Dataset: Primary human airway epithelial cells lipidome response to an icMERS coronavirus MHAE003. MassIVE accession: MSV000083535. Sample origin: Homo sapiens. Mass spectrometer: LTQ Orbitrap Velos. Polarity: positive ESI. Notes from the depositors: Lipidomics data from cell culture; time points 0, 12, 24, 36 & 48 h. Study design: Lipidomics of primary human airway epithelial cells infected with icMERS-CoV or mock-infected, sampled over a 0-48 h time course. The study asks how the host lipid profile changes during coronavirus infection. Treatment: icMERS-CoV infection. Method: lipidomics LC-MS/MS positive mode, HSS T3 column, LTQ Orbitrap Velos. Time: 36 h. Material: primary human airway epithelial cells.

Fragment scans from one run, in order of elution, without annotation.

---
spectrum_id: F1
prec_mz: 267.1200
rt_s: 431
x: [249.2542, 121.1361, 119.1296, 147.1326, 105.1404, 231.2878, 209.2302, 169.1629, 129.0479, 113.1192, 131.0886, 137.0872, 211.2591, 221.1805, 123.1620, 203.2165, 250.1219, 207.2430, 225.2553, 139.1139, 151.1229, 109.1182, 183.1663, 213.2475, 140.1355, 135.1406, 181.2087]
ab: [100, 37, 18, 14, 14, 11, 10, 10, 9, 7, 6, 6, 6, 5, 5, 4, 4, 3, 3, 2, 2, 2, 2, 2, 1, 1, 1]

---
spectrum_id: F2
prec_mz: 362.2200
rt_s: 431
x: [345.4072, 247.2743, 291.3592, 99.1056, 292.3433, 113.0989, 157.1542, 123.0671, 181.2295, 215.2508, 141.1739, 299.3639, 293.1452, 95.1160, 252.2797, 199.1801, 280.3048, 177.0923]
ab: [100, 58, 29, 27, 25, 20, 18, 15, 14, 13, 11, 10, 7, 6, 4, 4, 4, 3]

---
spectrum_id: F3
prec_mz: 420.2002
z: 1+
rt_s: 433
x: [403.3681, 292.3407, 283.3377, 388.3680, 357.4032, 385.4044, 389.4050, 375.3575, 360.3837, 369.3609, 362.4035, 332.3806, 323.3874, 404.3763, 336.2957, 156.9444, 155.1483, 293.3058, 113.1203, 311.2239, 284.1106, 356.6652, 382.3622, 276.1328, 377.4576, 127.1246, 266.7423, 328.3794, 115.0799, 339.0741, 342.2647, 371.4290, 291.2151, 253.2654]
ab: [100, 27, 17, 11, 11, 10, 9, 8, 7, 7, 7, 4, 4, 3, 3, 3, 3, 3, 3, 2, 2, 2, 2, 2, 2, 2, 2, 2, 2, 2, 2, 2, 2, 2]

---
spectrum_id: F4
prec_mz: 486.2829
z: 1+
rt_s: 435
x: [387.3296, 210.2224, 138.0979, 468.4276, 426.3082, 469.4587, 369.3504, 281.1711, 425.3304, 423.3679, 267.1749, 467.4589, 386.4581, 428.3360, 210.9347, 411.4518, 451.3866, 105.0933, 441.3444, 454.3420, 327.3212, 153.1958, 405.3776, 195.1689, 412.3365, 293.3365, 353.3429, 235.2288, 453.4955, 265.2612, 302.2672, 113.0752, 399.4213, 427.4067, 409.3381, 440.4950]
ab: [100, 40, 9, 7, 6, 6, 6, 5, 5, 5, 4, 4, 3, 2, 2, 2, 2, 2, 2, 2, 2, 2, 2, 2, 2, 2, 2, 2, 2, 2, 1, 1, 1, 1, 1, 1]

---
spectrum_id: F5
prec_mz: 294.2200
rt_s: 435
x: [164.0705, 182.0806, 206.1530, 123.0798, 193.0970, 178.1217, 124.0834, 176.0700, 220.1327, 137.0600, 219.1374, 276.1957, 238.1434, 111.0451, 149.0588, 95.0872, 121.1022, 219.2655, 180.8254, 119.0497]
ab: [100, 78, 63, 38, 35, 32, 22, 21, 21, 20, 20, 18, 18, 15, 14, 13, 13, 13, 13, 11]

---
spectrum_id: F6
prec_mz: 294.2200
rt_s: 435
x: [276.3282, 277.3214, 182.0667, 193.2003, 197.2182, 237.1750, 251.2951, 140.0703, 248.2602, 244.9631, 224.1551, 235.2751, 259.2720, 169.1696, 122.1524, 217.2744, 203.1285]
ab: [100, 29, 22, 13, 9, 8, 8, 6, 5, 5, 5, 4, 4, 4, 3, 3, 2]

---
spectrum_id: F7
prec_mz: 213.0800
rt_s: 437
x: [185.1116, 167.1001, 195.2381, 153.1809, 138.1784, 196.2264, 139.1750, 154.0509, 151.1771, 122.9931]
ab: [100, 54, 27, 12, 7, 3, 2, 1, 1, 1]

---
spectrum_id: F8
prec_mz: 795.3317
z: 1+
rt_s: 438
x: [409.2782, 777.5924, 665.9575, 759.5311, 763.6660, 659.4080, 778.5892, 738.5646, 723.1343, 682.0248, 675.5341, 601.7059, 718.7251, 329.2887, 551.5404, 751.7664, 549.5305, 421.3597, 513.4767, 410.4697, 653.4776, 744.1355, 558.2401, 752.6757, 489.4656, 311.3068, 737.7697, 631.5734, 281.1682, 541.4984, 563.4888, 687.7074, 678.2095, 519.4794, 369.1450, 645.5087]
ab: [100, 49, 21, 17, 16, 16, 15, 15, 15, 14, 13, 12, 11, 11, 11, 11, 11, 10, 10, 10, 10, 9, 9, 9, 9, 9, 9, 9, 9, 8, 8, 8, 8, 8, 8, 8]

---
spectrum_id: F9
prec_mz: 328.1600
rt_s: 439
x: [310.3347, 311.3390, 179.1879, 256.1838, 283.3288, 245.1353, 284.3524, 268.2701, 286.3100, 270.3142, 296.2133, 251.1473, 180.1697, 254.1420, 312.3896, 198.1014, 111.8457, 155.0277, 255.3172, 225.9875, 252.0974, 269.3361, 256.9017, 281.2054, 241.2763, 294.3028, 137.0439, 271.1729, 135.1294, 137.9399, 200.1449, 110.0610, 183.1946, 240.2168, 320.1164]
ab: [100, 92, 61, 61, 50, 25, 21, 20, 11, 10, 8, 8, 8, 7, 7, 7, 7, 6, 6, 6, 5, 5, 5, 4, 4, 4, 4, 4, 3, 3, 3, 3, 3, 3, 3]

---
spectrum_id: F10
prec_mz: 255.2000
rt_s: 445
x: [237.2563, 237.9045, 195.2516, 113.1319, 131.0746, 209.2498, 123.1496, 140.1741, 223.2777]
ab: [100, 15, 9, 7, 3, 3, 2, 1, 1]

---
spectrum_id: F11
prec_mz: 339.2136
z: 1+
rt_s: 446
x: [263.2842, 321.3488, 309.3673, 307.3329, 293.3270, 255.2421, 264.1125, 303.2948, 279.2662, 203.0953, 251.2533, 322.2423, 119.1141, 281.2510, 311.1867, 265.1619]
ab: [100, 18, 12, 7, 5, 4, 4, 4, 3, 2, 2, 2, 2, 2, 1, 1]

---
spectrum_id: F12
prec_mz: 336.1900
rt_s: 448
x: [252.1338, 318.1807, 336.1915, 168.0762, 222.1482]
ab: [100, 42, 39, 3, 1]

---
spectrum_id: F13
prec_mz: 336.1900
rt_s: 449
x: [318.2849, 318.9484, 252.2331, 252.9553, 308.3416]
ab: [100, 14, 13, 1, 1]

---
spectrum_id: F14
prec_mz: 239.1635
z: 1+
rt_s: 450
x: [221.2603, 222.2307, 211.1984, 137.1327, 193.2351, 167.1449, 212.0380, 169.2184, 222.9855, 125.1261, 133.1436, 149.1362, 194.0715]
ab: [100, 34, 26, 17, 10, 4, 3, 2, 2, 2, 2, 1, 1]

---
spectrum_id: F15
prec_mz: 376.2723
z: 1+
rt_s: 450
x: [313.2576, 295.3092, 358.3756, 359.3479, 331.3188, 297.3433, 344.1934, 293.3481, 99.1357, 294.3225, 157.1993, 340.3263, 316.3625, 169.2130, 341.2559, 296.1660, 97.1085, 237.2961, 179.1617, 193.2460, 330.4076, 213.2365, 274.3430, 357.4204, 328.0959, 187.2197, 159.1673, 229.2625, 111.1401, 314.3466, 303.3032, 195.2376, 115.1560]
ab: [100, 56, 41, 21, 15, 8, 8, 7, 5, 4, 4, 4, 4, 4, 4, 3, 2, 2, 2, 2, 2, 2, 2, 2, 2, 2, 2, 2, 2, 2, 1, 1, 1]

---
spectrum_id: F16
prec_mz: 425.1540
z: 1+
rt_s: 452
x: [289.1819, 407.4066, 323.2450, 322.3322, 380.3656, 324.4003, 365.2574, 408.3057, 381.4401, 351.3086, 326.3905, 277.3265, 256.2755, 337.3629, 379.3531, 389.3947, 367.3179, 229.1806, 393.4208, 279.3004, 395.4118, 325.3729, 278.2515, 267.2468, 295.2570, 152.8993, 305.3154, 378.2745, 392.4382, 350.4166, 223.2776, 390.4355, 352.1999, 263.3121, 281.2861, 251.2813]
ab: [100, 61, 56, 37, 35, 29, 28, 20, 20, 20, 20, 19, 19, 17, 17, 16, 16, 15, 13, 13, 13, 13, 12, 10, 9, 9, 8, 8, 8, 7, 6, 6, 6, 6, 5, 5]

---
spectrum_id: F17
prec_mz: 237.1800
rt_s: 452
x: [195.2158, 113.1295, 191.2184, 179.1978, 201.2472, 114.1345, 115.1556, 149.1642, 161.2025, 123.1026, 137.0999, 169.0872, 180.0321, 191.9824, 153.1104, 202.0501, 140.1842, 139.0728, 159.1863, 127.1436, 105.1393, 168.2069, 145.1377, 119.0743, 205.1082, 154.1729, 136.1189, 220.9722, 189.0993, 148.0400, 163.9951, 126.0249]
ab: [100, 60, 49, 47, 35, 31, 21, 19, 16, 15, 10, 9, 8, 8, 7, 6, 6, 6, 5, 5, 5, 4, 4, 4, 3, 3, 2, 2, 1, 1, 1, 1]

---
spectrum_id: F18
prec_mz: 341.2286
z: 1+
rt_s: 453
x: [309.2740, 323.2792, 305.2855, 277.2385, 253.2701, 295.3324, 235.2492, 310.1858, 257.2408, 240.2373, 239.1667, 169.1050, 324.2221, 299.3159, 123.1458, 205.1444, 197.2322, 139.1608]
ab: [100, 35, 13, 10, 9, 5, 4, 4, 3, 3, 3, 2, 2, 2, 1, 1, 1, 1]

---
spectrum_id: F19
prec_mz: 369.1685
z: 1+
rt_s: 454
x: [105.1103, 249.2248, 351.3623, 233.2116, 309.3833, 119.0645, 263.2639, 337.3834, 295.3262, 311.3859, 352.3849, 185.1217, 203.1425, 215.2338, 173.1493, 103.1112, 197.1707, 111.0685, 121.0441, 223.2680, 113.1067, 323.3559, 321.3379, 325.4006, 327.3119, 267.2491, 247.2289, 283.3380]
ab: [100, 17, 15, 7, 7, 7, 6, 5, 4, 3, 3, 3, 3, 3, 2, 2, 2, 2, 2, 2, 1, 1, 1, 1, 1, 1, 1, 1]

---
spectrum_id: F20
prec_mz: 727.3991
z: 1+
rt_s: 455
x: [341.3097, 309.2877, 709.5789, 695.6212, 710.6395, 277.2642, 691.4827, 692.4954, 628.7829, 717.9988, 718.8595, 342.0685, 651.6617, 327.2710, 613.3765, 665.8706, 409.4438, 615.6774, 708.4882, 690.1045, 668.5745, 698.4805, 629.6337, 669.6346, 667.4867, 541.5671, 539.2808, 683.5858, 646.4667, 461.4937, 630.7120, 694.5160, 674.9467, 719.6586, 687.3807, 681.6515]
ab: [100, 52, 42, 35, 31, 25, 21, 20, 18, 13, 13, 11, 10, 9, 9, 9, 9, 8, 8, 8, 8, 7, 7, 7, 7, 7, 7, 6, 6, 6, 6, 6, 6, 5, 5, 5]

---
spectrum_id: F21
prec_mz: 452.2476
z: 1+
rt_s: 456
x: [389.3761, 388.3827, 407.3984, 434.5032, 435.3913, 406.4112, 381.4430, 113.1224, 420.3984, 390.0837, 433.3625, 123.1380, 157.0402, 416.1477, 417.2612, 378.3560, 111.1481, 418.3553, 341.2471, 338.3976, 371.2598, 443.7501, 121.1386, 392.4185, 326.3061, 382.4326, 115.1280, 436.0954, 364.4466, 317.3170, 367.3558, 437.2101, 336.3477, 304.3286, 139.1294, 246.2582]
ab: [100, 34, 24, 24, 16, 13, 7, 6, 5, 4, 3, 3, 3, 3, 3, 3, 3, 3, 3, 2, 2, 2, 2, 2, 2, 2, 2, 2, 1, 1, 1, 1, 1, 1, 1, 1]

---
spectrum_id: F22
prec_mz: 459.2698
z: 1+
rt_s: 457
x: [441.3470, 403.3452, 387.2373, 427.4108, 442.3963, 414.3588, 277.2217, 309.3489, 413.4095, 399.2890, 401.3870, 360.2532, 329.3010, 400.3415, 253.2335, 310.3481, 395.3843, 255.2456, 424.4741, 440.2546, 383.3627, 299.2983, 371.4305, 415.3220, 423.3778, 271.2615, 357.4257, 197.1653, 221.2509, 281.2265, 377.3548, 291.2374, 313.1822, 137.0928, 195.1669, 227.2675]
ab: [100, 94, 85, 60, 55, 54, 43, 40, 30, 26, 25, 24, 22, 17, 15, 15, 14, 14, 14, 14, 10, 10, 10, 9, 9, 9, 9, 9, 9, 9, 8, 8, 8, 8, 7, 7]

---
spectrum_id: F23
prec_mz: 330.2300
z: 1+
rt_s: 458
x: [116.1372, 123.1410, 198.2010, 255.2372, 313.2614, 312.3312, 285.2986, 84.1040, 142.1142, 267.2778, 115.1013, 133.0074, 295.3393, 76.1003, 81.1153]
ab: [100, 20, 10, 8, 4, 4, 3, 3, 2, 2, 2, 1, 1, 1, 1]

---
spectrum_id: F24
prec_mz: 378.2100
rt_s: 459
x: [360.3600, 361.2661, 346.3340, 99.0883, 277.3199, 332.3092, 113.1161, 115.0790, 97.1281, 248.2532, 315.2870, 333.3162, 101.0837, 359.4147, 95.0591, 334.2376, 294.1736, 111.1222, 343.3979, 171.1984, 319.3661, 157.2068, 262.0626, 227.2188, 137.1794, 342.3973, 121.1342, 155.1374, 363.2053, 301.2809, 327.3301, 197.2370, 276.3045, 292.3324, 299.3419, 143.1582]
ab: [100, 29, 28, 27, 24, 22, 20, 18, 18, 17, 15, 15, 13, 13, 10, 10, 10, 9, 9, 9, 8, 7, 6, 6, 6, 6, 6, 6, 5, 5, 5, 5, 5, 4, 4, 4]

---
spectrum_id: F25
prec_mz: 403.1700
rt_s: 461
x: [385.4083, 283.2680, 331.3130, 386.4247, 201.2115, 330.3583, 202.1907, 384.4738, 329.3196, 358.3541, 316.3094, 203.1357, 357.2089, 318.3366, 345.3050, 324.6548, 303.3368, 347.3880, 373.4141, 317.3151, 359.3680, 221.1747, 349.2187, 368.4461, 203.9196, 302.3080, 375.4366, 344.3936, 129.1550, 301.3430]
ab: [100, 66, 55, 54, 35, 30, 27, 22, 20, 16, 16, 14, 12, 8, 7, 7, 7, 7, 6, 6, 5, 5, 4, 4, 4, 4, 4, 4, 3, 3]

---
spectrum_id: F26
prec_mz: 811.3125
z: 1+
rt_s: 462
x: [425.1254, 185.0115, 443.1360, 207.9977, 245.0482, 124.9908, 263.0569, 98.9751, 143.0011, 604.5389, 219.0323, 281.0697, 626.5239, 760.0858, 750.3993, 535.6570, 396.8813, 122.1242, 157.9256, 578.9227, 705.9026, 336.3169, 504.3493, 304.9867]
ab: [100, 99, 71, 52, 41, 29, 20, 18, 18, 15, 13, 10, 7, 7, 7, 7, 6, 6, 6, 6, 6, 6, 6, 5]

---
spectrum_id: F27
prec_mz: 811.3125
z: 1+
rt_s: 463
x: [425.3100, 409.3388, 751.5200, 793.6605, 779.6636, 626.7700, 207.9931, 724.6775, 712.8069, 604.8447, 794.8923, 723.8906, 527.3689, 773.6774, 713.7848, 443.3734, 681.5865, 545.5209, 747.9913, 485.3406, 775.7228, 776.8513, 722.5891, 788.5667, 693.7489, 495.4998, 511.3295, 571.5210, 555.4158, 451.3730, 351.9103, 305.2463, 763.8220, 603.7418, 551.3884, 335.0775]
ab: [100, 46, 21, 18, 14, 13, 12, 12, 10, 8, 8, 7, 6, 6, 6, 6, 6, 5, 5, 5, 5, 4, 4, 4, 3, 3, 3, 3, 3, 3, 3, 3, 3, 2, 2, 2]

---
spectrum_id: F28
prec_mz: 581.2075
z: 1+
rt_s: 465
x: [195.1400, 408.3977, 563.5367, 549.4874, 562.6193, 523.6132, 505.5560, 521.4484, 174.1481, 564.4903, 545.4543, 522.5474, 517.4046, 156.1915, 548.6011, 504.5984, 535.5478, 537.4955, 525.2045, 573.4670, 425.4904, 388.4662, 387.3197, 507.5241, 449.5182, 485.9261, 157.0682, 467.3326, 461.3504, 123.1545, 483.5848, 489.5424, 499.4305, 572.4752, 487.6507, 295.3033]
ab: [100, 32, 25, 11, 8, 8, 7, 6, 6, 4, 4, 4, 3, 3, 3, 3, 2, 2, 2, 2, 2, 2, 2, 2, 2, 2, 2, 2, 2, 2, 2, 2, 2, 2, 1, 1]

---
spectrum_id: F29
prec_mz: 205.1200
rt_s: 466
x: [137.1480, 187.1930, 149.1510, 188.1231, 135.1236, 132.1257, 163.9736, 137.9421]
ab: [100, 23, 12, 6, 6, 4, 2, 1]

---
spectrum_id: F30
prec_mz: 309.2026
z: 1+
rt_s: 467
x: [277.3359, 291.2814, 233.2422, 253.3095, 292.0286, 153.0126, 255.2804, 279.2643, 249.2687, 278.1854, 135.0655, 137.1310, 195.0807, 113.1045, 215.2655, 265.2935, 225.2527, 250.1979, 234.0307, 279.9296, 141.1817, 238.2627, 236.2270]
ab: [100, 54, 39, 7, 6, 6, 6, 5, 4, 4, 3, 3, 3, 3, 2, 2, 2, 2, 2, 1, 1, 1, 1]

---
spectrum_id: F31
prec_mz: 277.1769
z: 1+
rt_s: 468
x: [277.1753, 245.1501, 149.0229, 149.0592, 233.1502, 247.1655, 221.0803, 259.1321, 231.1372, 259.2043, 249.0647, 203.0693, 175.0748, 137.0954, 163.0720, 123.0797, 189.0903, 195.0981, 165.0881, 219.1736, 259.1677, 121.1006, 217.1209, 109.1008]
ab: [100, 36, 18, 5, 2, 2, 2, 1, 1, 1, 1, 1, 1, 1, 1, 1, 1, 1, 1, 1, 1, 1, 1, 1]

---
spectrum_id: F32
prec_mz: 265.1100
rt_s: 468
x: [247.2466, 129.1057, 119.0724, 229.2671, 127.1560, 189.2147, 219.2323, 123.1127, 137.0895, 205.2438, 207.2311, 151.1376, 209.1360, 246.2850, 109.1370, 133.1052, 111.1263, 248.0617, 233.1999, 153.1414, 149.1849, 237.3007, 193.2357, 191.1743, 187.2259, 159.1160, 163.2145, 81.0622, 177.1652, 181.2085, 223.2771, 83.1151, 231.2710, 221.2762, 190.1489, 183.2280]
ab: [100, 60, 38, 25, 23, 21, 16, 14, 14, 12, 11, 11, 10, 9, 8, 8, 7, 7, 7, 6, 6, 6, 5, 5, 5, 5, 5, 5, 4, 4, 4, 4, 3, 3, 3, 3]

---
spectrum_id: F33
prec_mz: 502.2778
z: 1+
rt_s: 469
x: [443.3464, 116.1093, 485.4847, 471.4138, 363.4305, 389.4740, 486.3685, 427.4270, 445.4255, 383.3362, 387.2978, 458.4640, 117.1234, 440.3977, 388.3887, 281.1697, 277.2176, 487.3907, 371.3780, 390.4324, 429.4455, 348.3349, 415.3337, 441.4106, 442.3993, 411.3759, 364.3881, 237.1760, 384.2877, 494.3270, 367.3747, 271.2355, 195.1438, 459.5071, 138.9623, 255.2690]
ab: [100, 78, 45, 44, 39, 36, 25, 24, 23, 21, 21, 21, 21, 19, 17, 17, 14, 14, 12, 12, 12, 12, 11, 10, 10, 8, 8, 8, 8, 8, 8, 8, 7, 7, 7, 7]

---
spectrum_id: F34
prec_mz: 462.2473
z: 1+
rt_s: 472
x: [387.3370, 453.9252, 445.3207, 444.4894, 399.3471, 388.3885, 369.4193, 281.2965, 417.4955, 360.2981, 265.2530, 267.2589, 430.4323, 427.4126, 349.3811, 171.1579, 404.4171, 418.5018, 385.4411, 374.3364, 443.5040, 403.3823, 359.3821, 362.4080]
ab: [100, 19, 16, 8, 5, 4, 4, 3, 3, 3, 2, 2, 2, 2, 2, 2, 2, 1, 1, 1, 1, 1, 1, 1]

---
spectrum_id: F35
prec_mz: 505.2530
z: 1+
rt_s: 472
x: [411.5019, 487.4685, 447.4831, 429.2763, 460.5210, 445.3159, 488.4027, 473.4686, 393.4675, 470.3917, 469.3881, 229.2142, 459.5268, 430.1905, 431.4682, 239.2918, 385.3203, 297.3553, 371.2814, 387.3661, 403.4632, 221.1762, 197.2285, 401.4482, 388.4789, 255.1848, 283.2669, 327.3406, 253.2996, 471.6904, 486.5830, 475.5034, 377.3449, 423.3290, 331.3385, 405.4406]
ab: [100, 81, 71, 66, 50, 49, 41, 37, 32, 30, 15, 15, 13, 12, 11, 11, 11, 10, 10, 10, 9, 8, 7, 7, 7, 7, 7, 7, 6, 6, 6, 6, 6, 6, 6, 6]

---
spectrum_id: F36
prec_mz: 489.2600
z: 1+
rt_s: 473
x: [471.5071, 387.3055, 426.4334, 369.4130, 429.4012, 472.4492, 457.5088, 444.5083, 374.4638, 415.4713, 480.3484, 408.3892, 431.4940, 357.3126, 443.5264, 290.3625, 470.7060, 459.3846, 389.4023, 388.3834, 390.4379, 216.2166, 401.2588, 481.0908, 391.3341, 453.3546, 412.3933, 345.3766, 159.1830, 375.4102, 255.2995, 283.3171, 392.3991, 395.3102, 371.4144, 427.0397]
ab: [100, 73, 51, 50, 49, 49, 45, 40, 34, 34, 32, 28, 27, 25, 23, 21, 20, 18, 17, 17, 17, 17, 16, 15, 15, 15, 14, 13, 12, 12, 12, 11, 11, 11, 11, 11]

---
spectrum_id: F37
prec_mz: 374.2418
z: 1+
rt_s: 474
x: [318.2888, 356.3657, 311.2039, 329.1980, 292.3058, 291.2961, 357.2940, 295.3026, 332.3599, 193.1651, 290.2903, 328.3572, 300.3356, 175.1839, 365.8797, 314.3174, 137.1585, 293.2637, 342.3198, 253.3120, 346.3596, 313.3807, 258.2959, 355.3998, 151.1872, 211.1925, 112.9942, 339.4022, 301.3015, 338.3888, 119.1570, 169.1707, 285.0427, 319.2442, 111.1381, 333.3647]
ab: [100, 69, 68, 66, 38, 28, 24, 23, 20, 17, 17, 11, 11, 11, 9, 8, 7, 7, 6, 6, 6, 6, 6, 5, 5, 5, 5, 5, 4, 4, 4, 4, 3, 3, 3, 3]

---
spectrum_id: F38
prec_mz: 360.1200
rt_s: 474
x: [342.3633, 303.3102, 343.2660, 315.3741, 297.2860, 277.1358, 341.3626, 314.3597, 302.2444, 328.2786, 325.3278, 300.3140, 304.3441, 254.2795, 283.3105, 286.2961, 319.0673, 279.3279, 276.2793, 239.2306, 301.1433, 288.2255, 140.1660, 123.0753, 153.1463, 317.2866, 157.1873, 149.1592, 275.2903, 327.3562, 316.2295, 191.1355, 259.3060, 230.2639, 281.3092, 299.2943]
ab: [100, 73, 73, 55, 44, 42, 27, 26, 21, 20, 19, 16, 14, 13, 12, 12, 11, 11, 11, 9, 9, 9, 9, 8, 8, 7, 7, 7, 6, 6, 6, 6, 6, 6, 6, 5]

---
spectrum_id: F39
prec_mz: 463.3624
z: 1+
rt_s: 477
x: [376.3743, 377.3642, 446.4136, 334.8057, 414.2482, 419.5012, 445.5322, 260.2840, 432.4422, 378.3842, 447.3598, 313.2800, 407.4138, 418.4871, 306.2944, 404.8732, 292.2500]
ab: [100, 70, 10, 7, 5, 3, 3, 2, 2, 2, 1, 1, 1, 1, 1, 1, 1]

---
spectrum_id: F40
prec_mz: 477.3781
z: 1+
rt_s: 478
x: [377.4612, 378.4235, 459.5255, 419.4681, 379.1790, 432.3964, 460.4801, 445.3428, 458.8707, 441.3609, 404.4160, 417.5129, 431.2403]
ab: [100, 22, 10, 10, 5, 4, 4, 3, 2, 2, 1, 1, 1]
